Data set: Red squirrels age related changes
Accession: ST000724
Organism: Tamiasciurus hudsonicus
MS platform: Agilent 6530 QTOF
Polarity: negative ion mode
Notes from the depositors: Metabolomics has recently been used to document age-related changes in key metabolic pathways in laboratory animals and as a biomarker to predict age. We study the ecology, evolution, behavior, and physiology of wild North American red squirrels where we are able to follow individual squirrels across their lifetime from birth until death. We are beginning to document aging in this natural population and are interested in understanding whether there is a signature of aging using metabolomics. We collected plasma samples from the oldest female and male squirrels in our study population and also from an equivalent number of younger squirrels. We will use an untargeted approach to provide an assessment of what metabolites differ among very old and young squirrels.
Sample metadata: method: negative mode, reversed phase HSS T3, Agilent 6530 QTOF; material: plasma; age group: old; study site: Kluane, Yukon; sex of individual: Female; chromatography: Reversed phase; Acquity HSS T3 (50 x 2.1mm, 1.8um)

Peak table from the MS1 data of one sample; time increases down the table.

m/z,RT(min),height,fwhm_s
467.297,21.59,5.8e3,3
477.321,21.59,5.6e3,4
611.426,21.59,2.8e3,4
378.156,21.59,2.7e3,4
421.258,21.59,2.6e3,4
613.442,21.59,2.5e3,3
420.096,21.59,2.4e3,5
355.189,21.59,2.2e3,7
414.128,21.59,2.2e3,5
465.276,21.59,2.1e3,3
425.183,21.59,1.9e3,3
409.257,21.59,1.7e3,5
337.238,21.60,8.5e3,4
361.203,21.60,6.3e3,5
395.157,21.60,3.7e3,4
393.143,21.60,2.4e3,4
423.155,21.60,1.8e3,4
378.258,21.60,1.7e3,12
339.251,21.61,3.5e3,3
369.254,21.61,2.4e3,3
307.223,21.61,2.3e3,2
373.212,21.61,1.7e3,4
405.259,21.62,4.0e3,5
423.274,21.62,3.5e3,6
502.272,21.64,6.3e3,3
335.222,21.64,3.2e3,8
580.293,21.65,2.8e3,2
504.272,21.65,2.4e3,4
378.263,21.65,2.0e3,8
525.340,21.66,2.3e3,3
484.304,21.66,2.3e3,4
762.528,21.66,1.8e3,3
353.188,21.67,4.5e3,6
665.391,21.67,3.1e3,3
332.219,21.67,2.2e3,6
455.252,21.67,2.0e3,8
341.238,21.67,2.2e3,5
417.229,21.68,6.2e3,4
385.213,21.68,5.9e3,4
586.316,21.68,4.8e3,4
475.292,21.68,2.7e3,5
699.476,21.68,2.0e3,2
271.228,21.69,1.0e4,4
329.189,21.69,7.5e3,4
359.231,21.69,2.9e3,4
387.224,21.69,2.3e3,7
435.279,21.69,1.8e3,7
365.228,21.70,2.0e3,3
375.237,21.71,1.1e4,4
331.213,21.71,9.9e3,6
299.153,21.71,3.2e3,9
828.539,21.71,2.7e3,3
413.287,21.71,2.5e3,2
812.540,21.71,1.8e3,4
394.149,21.71,1.7e3,3
552.288,21.72,7.1e3,4
804.539,21.72,2.8e3,4
395.163,21.72,2.4e3,3
788.540,21.72,2.3e3,3
630.306,21.72,2.3e3,3
347.205,21.72,1.9e3,3
528.286,21.72,8.8e3,4
269.212,21.72,7.8e3,4
606.309,21.72,3.5e3,4
323.219,21.72,2.0e3,7
481.286,21.73,4.2e3,3
403.246,21.73,3.4e3,4
465.317,21.73,3.3e3,6
467.306,21.73,2.1e3,3
547.295,21.73,1.9e3,4
399.222,21.73,1.8e3,18
582.339,21.73,1.7e3,3
199.170,21.74,3.2e3,3
393.263,21.74,2.2e3,14
474.263,21.75,7.0e3,3
315.200,21.75,4.2e3,5
223.170,21.75,3.0e3,3
381.260,21.76,2.8e3,13
367.248,21.77,2.6e3,3
327.248,21.77,1.6e3,6
433.296,21.77,8.6e3,6
407.279,21.77,6.0e3,8
663.378,21.77,5.2e3,5
380.250,21.77,3.1e3,8
299.151,21.77,3.0e3,7
681.391,21.77,1.8e3,5
300.227,21.77,1.8e3,3
434.297,21.78,2.4e3,8
369.237,21.79,3.6e3,9
697.375,21.79,2.1e3,8
376.203,21.79,1.7e3,6
298.156,21.80,8.0e3,19
271.227,21.80,4.8e3,4
483.304,21.80,2.9e3,8
433.217,21.81,2.4e3,6
459.276,21.81,1.8e3,3
416.142,21.81,1.7e3,6
279.227,21.81,1.6e3,5
482.295,21.82,7.0e3,11
699.385,21.82,3.6e3,14
427.252,21.82,3.1e3,3
393.271,21.82,2.8e3,3
479.331,21.82,2.4e3,8
639.456,21.82,2.6e3,4
380.174,21.82,2.0e3,4
623.378,21.82,1.9e3,2
405.263,21.82,1.8e3,5
387.215,21.83,1.1e4,3
576.287,21.83,6.3e3,4
377.191,21.83,5.5e3,3
343.229,21.83,3.5e3,4
402.152,21.83,2.9e3,3
446.230,21.83,2.8e3,3
349.193,21.83,2.5e3,3
654.306,21.83,2.4e3,3
860.537,21.83,2.2e3,3
550.315,21.83,2.0e3,3
436.198,21.83,1.7e3,4
199.170,21.84,1.1e4,3
359.219,21.84,6.1e3,4
419.156,21.84,3.6e3,3
267.158,21.84,3.0e3,4
557.441,21.84,1.9e3,3
318.070,21.84,1.8e3,3
294.251,21.84,1.8e3,3
836.544,21.85,4.1e3,3
283.229,21.85,3.2e3,8
716.480,21.85,2.2e3,2
399.215,21.86,6.9e3,6
489.356,21.86,3.6e3,3
677.426,21.86,2.2e3,2
284.228,21.86,1.8e3,4
630.303,21.87,9.7e3,3
397.182,21.87,9.5e3,3
878.522,21.87,8.2e3,3
848.542,21.87,6.7e3,4
429.196,21.87,5.0e3,3
502.294,21.87,3.5e3,3
634.246,21.87,3.4e3,3
620.277,21.87,3.0e3,3
648.263,21.87,2.8e3,4
58.997,21.87,2.1e3,3
723.420,21.87,2.0e3,4
383.267,21.87,1.7e3,3
526.316,21.87,8.3e3,3
834.528,21.87,7.6e3,3
243.196,21.87,6.6e3,3
498.269,21.87,2.9e3,3
497.292,21.87,2.0e3,3
854.527,21.88,4.8e3,2
812.542,21.88,4.7e3,4
385.205,21.88,4.2e3,3
615.460,21.88,2.6e3,3
651.456,21.88,1.8e3,4
882.535,21.88,1.7e3,3
810.528,21.89,1.0e4,3
606.303,21.89,6.8e3,3
411.070,21.89,4.4e3,2
449.151,21.89,3.6e3,2
788.540,21.89,3.2e3,3
717.405,21.89,2.6e3,3
858.532,21.89,2.3e3,4
824.544,21.90,1.1e4,3
731.417,21.90,7.1e3,4
807.508,21.90,5.8e3,3
665.391,21.90,4.2e3,4
478.294,21.90,4.2e3,5
610.246,21.90,4.1e3,5
624.263,21.90,3.8e3,4
739.413,21.90,3.0e3,3
435.275,21.90,2.4e3,4
401.041,21.90,2.3e3,3
967.577,21.90,1.9e3,3
938.504,21.91,2.9e3,5
269.212,21.91,2.8e3,4
447.187,21.91,2.3e3,4
830.546,21.91,1.9e3,3
852.476,21.91,1.7e3,4
197.808,21.92,7.0e3,2
293.247,21.92,5.0e3,2
675.360,21.92,3.7e3,4
839.343,21.92,2.9e3,2
880.272,21.92,2.9e3,2
882.277,21.92,2.5e3,2
195.811,21.92,6.4e3,2
475.132,21.92,4.4e3,3
417.172,21.92,3.8e3,4
153.869,21.92,3.7e3,3
440.196,21.92,3.2e3,3
155.865,21.92,2.4e3,3
503.075,21.92,2.0e3,4
534.095,21.92,2.0e3,4
835.350,21.92,1.9e3,4
845.376,21.92,1.7e3,3
842.551,21.93,6.6e3,4
697.420,21.93,6.3e3,3
134.893,21.93,3.6e3,7
450.265,21.93,3.6e3,4
531.136,21.93,2.7e3,4
505.079,21.93,2.1e3,3
507.148,21.93,2.0e3,3
506.128,21.93,2.0e3,5
155.108,21.94,6.1e3,3
271.227,21.94,5.6e3,3
385.215,21.94,4.5e3,4
749.431,21.94,4.0e3,3
285.243,21.94,3.3e3,4
513.175,21.94,2.9e3,5
765.416,21.94,2.0e3,4
371.223,21.95,6.9e3,4
606.328,21.95,5.5e3,3
401.252,21.95,4.8e3,4
185.190,21.95,2.1e3,12
397.173,21.95,1.9e3,5
467.307,21.96,8.8e3,5
431.286,21.96,6.2e3,5
607.339,21.96,2.1e3,3
433.295,21.97,9.5e3,5
475.306,21.97,8.2e3,3
429.300,21.97,8.1e3,4
479.336,21.97,5.7e3,4
465.307,21.97,4.3e3,3
257.178,21.97,3.6e3,9
369.221,21.97,3.4e3,4
229.180,21.97,2.1e3,11
662.370,21.97,2.1e3,3
699.383,21.97,3.0e3,9
383.271,21.97,2.2e3,2
920.544,21.97,2.0e3,12
451.300,21.97,1.9e3,5
498.320,21.98,5.2e3,3
619.291,21.98,2.4e3,12
343.283,21.98,1.9e3,3
321.242,21.99,6.9e3,5
816.571,21.99,5.8e3,3
449.293,21.99,4.9e3,5
896.530,21.99,3.7e3,3
293.228,21.99,3.2e3,5
868.564,21.99,2.0e3,3
814.559,22.00,4.2e3,3
329.266,22.00,1.7e3,9
389.253,22.01,7.0e3,4
636.263,22.01,6.6e3,4
504.310,22.01,6.2e3,4
650.279,22.01,6.0e3,4
622.291,22.01,5.3e3,4
635.416,22.02,2.9e3,3
694.293,22.02,2.0e3,3
333.211,22.02,5.3e3,4
173.926,22.02,3.2e3,7
129.936,22.02,2.9e3,6
904.534,22.02,2.4e3,6
424.156,22.02,2.2e3,4
383.228,22.03,1.1e4,2
385.204,22.03,1.0e4,3
361.238,22.03,9.3e3,5
668.380,22.03,5.1e3,4
860.542,22.03,4.1e3,3
995.610,22.03,4.0e3,3
465.319,22.03,3.5e3,8
798.524,22.03,3.0e3,3
307.228,22.03,3.0e3,4
741.474,22.03,2.3e3,5
347.224,22.03,2.2e3,3
880.559,22.03,2.2e3,2
466.306,22.03,2.0e3,4
899.585,22.03,1.6e3,2
612.330,22.04,9.6e3,3
381.260,22.04,8.6e3,5
319.226,22.04,7.6e3,9
119.036,22.04,7.0e3,5
367.245,22.04,6.3e3,10
656.320,22.04,6.2e3,4
353.190,22.04,5.3e3,2
314.119,22.04,4.7e3,3
518.285,22.04,4.2e3,3
369.236,22.04,3.7e3,6
594.310,22.04,3.5e3,3
517.298,22.04,3.2e3,4
685.400,22.04,3.0e3,4
285.117,22.04,2.8e3,3
544.270,22.04,2.8e3,3
325.234,22.04,2.7e3,4
507.326,22.04,2.4e3,5
283.229,22.04,2.4e3,7
375.179,22.04,2.2e3,4
674.279,22.04,2.0e3,3
393.275,22.04,1.9e3,10
359.222,22.04,1.9e3,7
658.348,22.04,1.8e3,4
660.263,22.04,1.8e3,3
179.056,22.04,1.8e3,21
729.431,22.04,1.7e3,8
483.318,22.04,1.7e3,7
357.220,22.04,1.7e3,4
731.448,22.05,4.1e3,5
117.928,22.05,2.0e3,8
463.307,22.05,2.0e3,9
653.393,22.05,1.7e3,5
343.225,22.05,1.7e3,4
460.363,22.06,3.8e3,3
450.332,22.06,3.4e3,3
163.897,22.06,2.8e3,10
568.267,22.06,2.7e3,3
128.950,22.06,2.4e3,6
553.330,22.06,1.8e3,6
524.279,22.07,1.0e4,3
467.314,22.07,5.8e3,5
119.908,22.07,2.4e3,9
583.328,22.07,1.9e3,5
279.164,22.07,8.5e3,8
174.955,22.07,3.7e3,11
134.892,22.07,3.4e3,8
552.329,22.07,3.0e3,4
736.406,22.07,2.3e3,6
827.429,22.07,2.1e3,5
257.177,22.07,1.9e3,2
449.300,22.07,1.7e3,2
768.431,22.08,4.2e3,4
389.163,22.08,2.1e3,3
828.437,22.08,1.8e3,4
136.891,22.08,1.7e3,14
309.175,22.09,7.9e3,12
407.283,22.09,3.5e3,7
824.452,22.09,1.9e3,5
724.403,22.09,1.8e3,6
792.432,22.09,1.7e3,3
888.530,22.10,5.6e3,5
335.221,22.10,5.5e3,3
682.394,22.10,3.7e3,3
892.549,22.10,2.2e3,7
357.262,22.10,1.9e3,2
766.422,22.10,1.9e3,5
822.444,22.10,1.8e3,5
345.244,22.10,1.6e3,6
435.310,22.11,5.4e3,4
351.252,22.11,3.0e3,3
718.393,22.11,2.9e3,4
582.339,22.11,2.1e3,4
345.239,22.11,1.7e3,10
269.212,22.12,8.8e3,3
622.295,22.12,4.2e3,2
832.567,22.12,3.3e3,3
343.087,22.12,2.5e3,2
694.292,22.12,1.9e3,5
650.279,22.12,7.3e3,5
636.263,22.12,6.3e3,5
227.201,22.12,6.1e3,3
868.568,22.12,4.2e3,3
281.173,22.12,3.6e3,3
817.575,22.12,2.0e3,4
213.186,22.13,1.1e4,3
361.117,22.13,1.7e3,3
239.165,22.14,5.7e3,3
818.590,22.15,5.6e3,4
386.198,22.15,3.7e3,4
403.251,22.15,2.4e3,4
581.318,22.15,2.1e3,4
225.186,22.16,5.7e3,7
840.517,22.16,3.2e3,3
528.309,22.16,2.8e3,5
487.340,22.17,8.7e3,4
479.333,22.17,6.8e3,4
417.262,22.17,1.8e3,5
410.140,22.17,8.0e3,3
482.237,22.17,2.1e3,3
842.572,22.17,1.8e3,6
971.612,22.18,8.4e3,3
295.228,22.18,8.2e3,4
431.312,22.18,5.0e3,2
134.864,22.18,1.7e3,11
712.405,22.19,1.0e4,4
794.588,22.19,6.3e3,3
598.292,22.19,2.2e3,4
491.309,22.19,1.9e3,3
451.308,22.20,8.4e3,4
335.231,22.20,5.1e3,5
441.318,22.20,2.8e3,6
311.252,22.20,2.7e3,9
676.310,22.20,2.5e3,3
453.297,22.20,2.4e3,3
452.285,22.21,9.5e3,3
844.570,22.21,7.0e3,3
351.253,22.21,6.5e3,4
366.266,22.21,2.6e3,4
337.231,22.21,1.8e3,7
702.381,22.21,1.8e3,3
762.418,22.22,5.4e3,6
868.568,22.22,4.0e3,3
371.220,22.22,3.8e3,2
798.445,22.22,2.7e3,6
387.228,22.22,1.9e3,4
752.407,22.22,1.9e3,6
213.186,22.22,7.2e3,3
710.392,22.22,3.4e3,5
375.254,22.22,3.1e3,4
780.430,22.22,2.6e3,4
281.172,22.22,2.6e3,3
736.408,22.22,2.4e3,8
766.421,22.22,2.3e3,6
